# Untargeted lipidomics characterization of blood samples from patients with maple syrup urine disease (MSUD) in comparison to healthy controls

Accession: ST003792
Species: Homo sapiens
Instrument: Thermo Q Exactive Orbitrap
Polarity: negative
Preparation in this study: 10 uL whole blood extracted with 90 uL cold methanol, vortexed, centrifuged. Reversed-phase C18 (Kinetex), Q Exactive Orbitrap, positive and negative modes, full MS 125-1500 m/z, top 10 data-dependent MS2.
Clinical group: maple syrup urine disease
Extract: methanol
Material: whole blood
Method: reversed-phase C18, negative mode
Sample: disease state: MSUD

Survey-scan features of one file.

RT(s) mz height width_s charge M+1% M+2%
56 299.005 7.3e3 5 - - -
56 246.135 7.2e3 6 - - -
56 331.264 8.7e3 10 - - -
56 250.145 8.4e3 8 - - -
57 223.134 1.8e4 10 - - -
57 255.247 1.0e4 25 - - -
57 315.193 9.8e3 7 - - -
58 327.136 1.6e4 7 - - -
58 228.160 1.1e4 34 - - -
58 498.344 7.3e3 2 - - -
58 174.992 9.5e3 45 - - -
58 205.072 7.9e3 4 - - -
59 255.590 9.9e3 12 - - -
59 267.197 6.7e3 2 - - -
59 270.208 4.0e4 7 1 20 -
59 306.252 8.2e3 4 - - -
60 145.051 1.5e4 6 - - -
60 199.145 1.0e4 30 - - -
60 188.128 9.0e3 15 - - -
60 210.113 7.6e3 17 - - -
60 139.075 6.5e3 2 - - -
60 137.023 6.5e3 6 - - -
60 255.244 7.7e3 6 - - -
60 219.114 7.5e3 8 - - -
60 240.058 2.7e4 8 - - -
60 207.139 1.0e4 5 - - -
60 225.136 6.7e3 16 - - -
60 178.087 6.0e3 3 - - -
60 331.176 5.6e3 5 - - -
61 255.088 2.9e4 14 - - -
61 241.056 2.1e4 9 - - -
61 231.143 9.5e3 18 - - -
61 135.030 8.8e3 9 - - -
61 260.141 7.9e3 5 - - -
61 253.156 7.4e3 5 - - -
61 204.940 7.3e3 9 - - -
61 146.035 7.0e3 5 - - -
61 205.123 6.6e3 4 - - -
61 224.027 4.3e4 8 - - -
61 225.025 3.1e4 8 - - -
